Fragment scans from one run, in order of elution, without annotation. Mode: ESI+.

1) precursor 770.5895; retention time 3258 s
strong (>30%): 727.552 184.046
medium (5-30%): 185.008 629.507 186.078 647.611 386.328
weak (<5%): 505.241

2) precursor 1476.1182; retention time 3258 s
strong (>30%): 742.693 734.540
medium (5-30%): 756.683 917.719 748.621
weak (<5%): 925.838

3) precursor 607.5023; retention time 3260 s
strong (>30%): 279.217 551.405
medium (5-30%): 590.523 589.554 279.916 309.253 261.289
weak (<5%): 495.351 311.190 135.125 185.141 293.264 171.079

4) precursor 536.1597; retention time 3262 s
strong (>30%): 299.060 149.044 281.049
medium (5-30%): 344.974 415.034 167.054 359.026 221.083 223.062 239.093 341.016 225.041
weak (<5%): 326.964

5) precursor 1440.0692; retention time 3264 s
strong (>30%): 734.610 706.544
medium (5-30%): 720.573 748.581 1380.993 917.768 889.499 819.767
weak (<5%): 735.535 707.486 736.682

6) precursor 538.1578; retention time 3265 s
strong (>30%): 301.057 299.059 149.044 417.031 283.046 281.049 346.971 300.060
medium (5-30%): 167.054 151.040 361.023 282.049 344.973 345.974 223.061 150.042 221.083 169.050 415.032 343.013 359.024 360.027

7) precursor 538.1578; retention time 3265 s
strong (>30%): 521.147 505.124
medium (5-30%): 283.036 281.055 282.031
weak (<5%): 520.267

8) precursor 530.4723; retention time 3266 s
strong (>30%): 495.530 513.236 285.205 257.198 313.256
medium (5-30%): 308.299 264.312 389.250
weak (<5%): 519.297 487.246 185.167 473.233

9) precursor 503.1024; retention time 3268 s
strong (>30%): 149.044 299.060 344.974 281.049 415.034 167.054
medium (5-30%): 359.027 221.083 341.014 239.093 326.965

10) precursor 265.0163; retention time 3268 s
strong (>30%): 265.018
weak (<5%): 254.961 249.994 258.239 247.242 150.956 138.029

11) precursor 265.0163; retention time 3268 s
strong (>30%): 247.276 207.093 205.206
medium (5-30%): 222.227 135.094 139.068 193.143 204.105 219.169 249.922 179.165 175.196 190.242 137.916 85.116
weak (<5%): 165.132 163.140 177.066 178.151

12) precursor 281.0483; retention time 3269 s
strong (>30%): 263.236 239.093
medium (5-30%): 245.179 264.157 165.198 179.147 112.985 203.921 237.174 235.168 123.068 246.215 139.063 254.198 265.108 262.308 193.181 155.181 248.951 223.916 136.061 167.069

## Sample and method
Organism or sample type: Mus musculus
Sample: method: LC-MS/MS lipidomics, HSS T3 column, Velos Orbitrap, positive mode; material: lung; strain: C57BL/6J
Study: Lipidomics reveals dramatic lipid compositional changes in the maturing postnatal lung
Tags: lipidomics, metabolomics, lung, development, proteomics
